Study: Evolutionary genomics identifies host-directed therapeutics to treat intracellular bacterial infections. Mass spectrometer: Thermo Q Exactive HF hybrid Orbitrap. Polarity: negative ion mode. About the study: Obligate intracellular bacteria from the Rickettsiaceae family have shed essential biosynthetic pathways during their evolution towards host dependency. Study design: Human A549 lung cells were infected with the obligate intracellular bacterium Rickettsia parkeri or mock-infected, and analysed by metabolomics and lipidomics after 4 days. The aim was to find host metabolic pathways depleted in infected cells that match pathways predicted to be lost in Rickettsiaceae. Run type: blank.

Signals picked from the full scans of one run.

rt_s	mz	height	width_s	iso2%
257	738.3102	7.4e4	2	-
257	251.2015	6.9e4	24	-
257	379.2687	7.2e4	5	-
257	826.2603	7.6e4	3	-
258	813.6009	2.4e5	3	-
258	770.3372	1.2e5	4	-
258	284.9905	6.6e4	12	-
259	691.5520	8.5e4	11	-
259	301.7886	1.5e5	4	-
259	760.2962	8.9e4	3	-
259	561.3042	7.2e4	35	-
259	338.1973	7.0e4	3	-
260	709.2978	1.8e5	3	-
260	726.3103	1.2e5	3	-
260	820.1888	1.2e5	5	79
260	239.0596	8.1e4	5	-
260	623.4902	7.5e4	5	-
260	737.3345	1.7e5	2	-
260	799.3274	8.6e4	3	-
261	729.2862	1.5e5	3	-
261	742.3059	1.4e5	3	-
261	223.0280	9.6e4	4	-
261	337.2365	6.6e4	31	-
261	267.1966	9.1e4	16	-
261	728.2894	8.3e4	2	-
262	668.2685	1.2e5	2	-
262	375.1793	6.6e4	16	-
263	1068.2462	1.5e5	3	-
264	1065.2716	6.5e4	1	-
264	727.2696	1.3e5	2	-
264	373.2596	7.2e4	13	-
264	340.2029	6.6e4	3	-
264	650.2572	7.9e4	2	-
264	374.2734	7.7e4	12	-
265	535.3861	7.1e4	7	-
266	652.2736	1.9e5	3	-
266	443.3381	6.4e4	9	-
266	626.5087	6.7e4	12	-
267	653.2519	2.6e5	3	-
267	277.1813	6.9e4	7	-
267	817.2935	2.7e5	3	-
267	838.3303	1.3e5	1	-
267	312.2907	1.2e5	3	-
267	868.2905	1.6e5	3	-
267	522.2829	7.7e4	2	-
267	508.3728	7.1e4	3	-
268	325.3113	1.6e5	3	-
268	845.5911	1.2e5	3	-
268	650.4047	9.8e4	4	-
268	666.5406	6.8e4	13	-
268	455.2507	6.5e4	3	-
268	859.6060	1.5e5	3	-
269	411.3845	1.2e5	8	-
269	530.3702	7.8e4	7	-
269	379.2687	6.6e4	5	-
269	256.0830	6.5e4	10	-
269	664.5532	8.9e4	7	-
270	596.3811	1.1e5	3	-
270	913.5412	1.0e5	3	-
270	831.5736	9.6e4	3	-
270	608.4906	6.8e4	8	-
270	673.4193	6.5e4	9	-
270	827.5579	2.0e5	3	-
270	992.5696	1.1e5	3	-
270	529.4634	9.5e4	2	-
270	441.2811	7.1e4	4	-
270	978.5548	6.4e4	3	-
270	706.3209	1.2e5	3	-
270	896.5524	8.5e4	2	-
270	682.5716	8.4e4	13	-
270	843.3533	7.4e4	5	-
270	533.4072	6.7e4	3	-
271	537.4891	9.7e4	2	-
271	664.2937	9.4e4	3	-
271	454.3985	8.7e4	5	-
271	581.5158	7.1e4	3	-
271	257.2395	6.5e4	10	-
271	409.3113	2.6e5	3	-
271	301.7909	2.5e5	8	-
271	729.2851	1.7e5	4	-
271	726.3106	9.9e4	1	-
271	667.2684	1.3e5	3	-
272	532.4046	1.4e5	3	-
272	393.1719	7.7e4	18	-
272	251.2015	7.1e4	8	-
272	409.3689	7.2e4	3	-
272	453.3952	2.3e5	4	-
273	776.5279	8.7e4	4	-
273	668.2702	6.4e4	3	-
273	752.5362	1.1e5	3	-
273	757.3133	7.7e4	2	-
273	331.0001	7.5e4	12	-
273	857.5282	1.1e5	4	-
273	742.3052	1.0e5	3	-
273	838.5207	7.6e4	2	-
273	281.1394	6.5e4	8	-
274	775.5246	2.2e5	4	-
274	817.2928	2.1e5	3	-
274	728.2889	1.0e5	2	-
274	868.2906	1.3e5	3	-
274	312.2907	9.8e4	3	-
274	746.2836	9.1e4	3	-
275	652.2732	9.1e4	3	-
275	626.5091	6.5e4	2	-
275	709.2983	1.4e5	3	-
275	289.0871	7.1e4	23	-
275	859.6058	1.5e5	3	-
275	845.5905	1.2e5	3	-
275	760.2955	8.3e4	3	-
275	234.9756	6.7e4	2	-
276	404.3097	8.0e4	5	-
276	467.3046	1.6e5	7	-
276	650.4048	1.2e5	3	-
276	374.2733	9.0e4	10	-
276	750.3463	2.5e5	4	-
276	813.3426	9.1e4	3	-
276	646.3033	8.2e4	2	-
276	377.2589	6.6e4	2	-
277	507.4780	2.8e5	4	-
277	312.1719	1.7e5	6	-
277	326.1876	1.6e5	7	-
277	262.0208	9.9e4	4	-
277	397.2261	9.0e4	6	-
277	294.1791	2.8e5	10	-
277	232.9243	2.4e5	7	-
277	482.3331	1.9e5	6	-
277	445.2215	1.4e5	6	-
277	316.1041	7.7e4	3	-
278	439.2836	2.6e5	4	-
278	472.2402	2.6e5	7	-
278	236.1050	2.2e5	7	-
278	465.3257	1.8e5	9	-
278	727.2689	1.7e5	3	-
278	677.3919	1.5e5	5	-
278	340.2029	1.1e5	7	-
278	355.1874	9.8e4	6	-
278	332.2697	6.9e4	3	-
278	483.3280	2.2e5	4	-
278	510.3493	2.1e5	5	-
278	221.1542	2.0e5	5	-
278	353.2002	1.8e5	4	-
278	561.3038	1.6e5	5	-
278	658.3683	1.5e5	4	-
278	634.5063	8.4e4	19	-
279	395.2658	2.9e5	6	-
279	633.3439	2.7e5	5	-
279	367.3580	2.5e5	9	-
279	757.3156	1.7e5	4	-
279	640.2365	1.7e5	3	-
279	445.3537	1.6e5	6	-
279	560.3498	1.5e5	7	-
279	493.3600	1.5e5	6	-
279	747.4310	1.3e5	8	-
279	655.2562	1.2e5	3	-
279	880.5105	1.2e5	2	-
279	559.3079	1.1e5	5	-
279	700.4152	9.7e4	4	-
279	379.2686	8.2e4	10	-
279	986.5561	1.7e5	5	-
279	838.5224	1.3e5	4	-
279	413.2910	1.1e5	7	-
279	528.1660	9.5e4	5	-
279	251.2014	9.1e4	6	-
279	972.5414	1.7e5	4	-
279	636.5209	1.4e5	5	-
279	530.3704	1.1e5	7	-
279	640.5239	1.1e5	2	-
279	295.2640	7.4e4	10	-
280	665.5369	2.0e5	6	-
280	648.3715	1.9e5	5	-
280	517.2998	1.6e5	6	-
280	425.2913	1.0e5	8	-
280	907.5269	1.5e5	4	-
280	391.3037	1.3e5	4	-
280	906.5137	1.1e5	3	-
280	612.3934	9.3e4	3	-
281	287.9943	2.0e5	6	-
281	529.4633	8.2e4	3	-
281	277.1814	7.6e4	10	-
281	535.3863	9.3e4	3	-
281	323.1867	7.5e4	4	-
282	655.4226	2.3e5	3	-
282	696.4275	7.5e4	7	-
282	667.2679	2.2e5	3	-
282	365.2672	6.8e4	3	-
282	582.2702	7.2e4	2	-
282	301.2174	6.6e4	5	-
283	404.2840	9.5e4	3	-
283	366.9935	7.6e4	5	-
283	501.1349	6.6e4	2	-
283	485.3088	9.1e4	4	-
283	521.4938	8.2e4	2	-
283	440.3825	7.9e4	6	-
284	301.7877	1.6e5	1	-
284	817.2931	2.7e5	3	-
284	439.3793	2.2e5	14	-
285	725.2908	7.7e4	2	-
285	742.3052	2.8e5	3	-
285	766.3143	1.1e5	2	-
285	718.2606	9.4e4	3	-
285	530.3702	8.5e4	4	-
285	455.0138	8.1e4	21	-
285	634.2964	6.6e4	3	-
285	842.2677	6.4e4	2	-
285	728.2894	1.8e5	3	-
285	781.3586	8.5e4	4	-
286	416.0217	8.3e4	6	-
286	535.3864	7.3e4	3	-
286	757.3153	1.6e5	3	-
286	740.3264	7.9e4	2	-
286	448.9973	6.6e4	4	-
287	712.2942	2.0e5	3	-
287	754.3399	1.3e5	3	-
287	773.3106	9.3e4	3	-
287	618.2876	8.0e4	2	-
287	782.3725	2.0e5	5	-
287	381.3737	1.4e5	4	-
287	393.1717	6.7e4	7	-
287	301.7885	2.2e5	3	-
287	780.3573	1.6e5	4	-
287	768.3570	1.5e5	6	-
287	766.3431	1.2e5	4	-
287	709.2947	8.9e4	4	-
287	727.2697	8.4e4	4	-
287	722.2400	8.0e4	3	-
287	289.0870	7.6e4	12	-
288	664.2737	2.3e5	4	-
288	390.2945	9.6e4	6	-
288	344.9792	9.4e4	14	-
288	379.2688	7.3e4	3	-
288	706.5693	6.9e4	7	-
288	503.3335	9.9e4	3	-
289	421.3301	1.7e5	4	-
289	305.0232	8.1e4	15	-
289	435.3142	6.7e4	5	-
289	584.2997	7.7e4	2	-
290	798.3685	1.1e5	6	-
290	802.3463	1.1e5	8	-
290	239.0595	9.1e4	4	-
290	530.3704	8.1e4	6	-
291	678.2888	8.6e4	2	-
291	682.5716	7.7e4	15	-
291	227.0573	6.7e4	4	-
291	689.5363	6.5e4	9	-
291	894.2081	1.7e5	3	83
291	223.0280	1.1e5	5	-
292	885.5518	7.5e4	4	-
293	717.2488	1.7e5	3	-
293	668.5178	8.2e4	7	-
293	611.4898	6.9e4	15	-
293	301.7937	1.2e5	6	-
293	440.9980	1.0e5	18	-
293	1096.2773	1.5e5	3	-
293	455.2504	6.9e4	6	-
294	868.2890	8.1e4	3	-
294	817.2928	1.8e5	4	-
294	434.3088	1.7e5	3	-
294	754.2972	1.5e5	5	-
294	758.3211	6.8e4	3	-
294	737.3297	2.1e5	3	-
294	788.3275	1.1e5	3	-
294	365.2673	7.3e4	9	-
294	375.9852	6.9e4	5	-
294	740.3265	6.7e4	3	-
294	754.3406	1.1e5	3	-
294	664.5533	9.2e4	5	-
295	757.3166	2.3e5	3	-
295	402.2942	9.0e4	6	-
295	825.2432	6.4e4	2	-
295	337.2365	7.4e4	4	-
295	667.5143	2.4e5	8	-
295	770.3366	1.7e5	3	-
295	756.3208	1.1e5	3	-
295	634.5062	1.0e5	11	-
295	753.3217	9.9e4	3	-
295	398.2910	9.6e4	5	-
295	374.2732	9.4e4	3	-
295	400.3067	7.2e4	1	-
295	686.5373	7.2e4	2	-
296	574.4155	3.0e5	4	-
296	301.7885	1.4e5	3	-
296	771.3406	7.7e4	3	-
297	575.4187	1.1e5	3	-
297	748.5142	7.3e4	8	-
297	696.4278	7.3e4	9	-
297	696.2997	1.5e5	3	-
297	726.3108	7.3e4	4	-
298	854.2915	2.8e5	3	-
298	529.4630	8.4e4	19	-
298	752.3263	7.6e4	3	-
298	729.2852	1.1e5	3	-
299	308.2677	8.1e4	9	-
299	755.3007	2.1e5	4	-
299	534.3032	6.7e4	3	-
299	305.0818	6.5e4	9	-
300	745.2804	8.1e4	4	-
300	301.7946	1.2e5	2	-
300	307.0777	6.8e4	3	-
300	473.3975	8.8e4	4	-
300	678.2887	7.5e4	4	-
301	666.5405	8.8e4	7	-
301	640.5247	8.3e4	8	-
301	689.5372	7.0e4	5	-
301	366.9934	7.7e4	16	-
301	470.4213	6.6e4	1	-
302	681.3104	6.8e4	3	-
302	734.3525	7.8e4	4	-
303	761.5826	1.4e5	4	-
303	361.1259	7.7e4	3	-
303	257.2394	7.1e4	2	-
303	680.3049	2.0e5	4	-
303	954.2850	1.1e5	4	-
303	747.5675	1.0e5	3	-
303	762.5856	6.9e4	3	-
304	681.2821	2.5e5	2	-
304	624.4125	8.1e4	3	-
304	748.4332	7.4e4	2	-
305	289.0870	1.1e5	7	-
305	820.2896	6.7e4	3	-
305	305.0819	6.6e4	4	-
306	673.4182	1.1e5	8	-
306	434.3382	8.6e4	6	-
306	611.4893	7.1e4	2	-
306	301.7893	2.2e5	2	-
306	472.2404	2.9e5	7	-
306	633.3439	2.0e5	6	-
306	280.2362	1.9e5	4	-
306	530.3705	1.6e5	4	-
306	561.3039	1.3e5	5	-
306	612.3947	1.1e5	6	-
306	550.3143	1.0e5	3	-
306	701.4086	7.3e4	3	-
307	221.1543	2.7e5	5	-
307	881.6326	2.6e5	4	-
307	696.4277	2.2e5	4	-
307	395.2657	2.2e5	7	-
307	352.2129	1.8e5	7	-
307	932.6301	1.5e5	5	-
307	316.1039	1.4e5	5	-
307	622.2626	1.2e5	3	-
307	684.3413	9.5e4	4	-
307	708.5285	9.3e4	3	-
307	310.2024	2.9e5	4	-
307	445.3537	2.6e5	6	-
307	960.6608	2.3e5	5	-
307	795.6477	2.1e5	5	-
307	292.1919	2.1e5	6	-
307	421.2993	1.9e5	5	-
307	338.1973	1.9e5	4	-
307	586.3275	1.7e5	5	-
307	262.0207	1.7e5	6	-
307	672.4166	1.7e5	7	-
307	854.6144	1.5e5	5	-
307	244.0644	1.5e5	6	-
307	459.3271	1.4e5	6	-
307	1534.2917	1.3e5	3	-
307	556.3436	1.3e5	3	-
307	239.1287	1.2e5	4	-
307	378.1534	1.1e5	6	-
307	311.1860	9.7e4	4	-
307	405.2678	9.6e4	9	-
307	801.6352	9.5e4	3	-
307	467.4472	9.2e4	8	-
307	354.3459	9.0e4	5	-
307	355.1874	8.9e4	8	-
308	740.3260	2.5e5	2	-
308	754.3413	2.1e5	4	-
308	963.6361	1.7e5	5	-
308	471.3846	1.3e5	3	-
308	416.2840	1.1e5	5	-
308	226.0901	1.1e5	4	-
308	325.1659	1.1e5	4	-
308	298.2468	7.6e4	10	-
308	287.9943	2.2e5	6	-
308	850.6271	1.9e5	4	-
308	256.0829	1.4e5	5	-
308	820.6666	1.1e5	4	-
308	391.3037	1.1e5	4	-
308	423.2757	1.0e5	8	-
308	307.0776	9.3e4	7	-
308	794.3478	8.7e4	3	-
308	441.3224	8.3e4	17	-
308	682.5715	7.7e4	28	-
308	822.6152	7.7e4	6	-
309	770.3367	2.3e5	4	-
309	1110.2918	2.2e5	3	-
309	756.3208	2.0e5	3	-
309	854.2928	1.7e5	3	-
309	529.3866	1.2e5	6	-
309	933.6344	1.1e5	2	-
309	488.3595	9.5e4	9	-
309	700.4140	6.8e4	7	-
309	800.6324	2.9e5	5	-
309	481.4265	2.5e5	4	-
309	785.6486	1.3e5	3	-
309	1028.6485	1.3e5	4	-
309	329.2485	1.0e5	12	-
309	667.5512	1.0e5	8	-
309	640.5246	9.1e4	5	-
309	366.3458	7.0e4	3	-
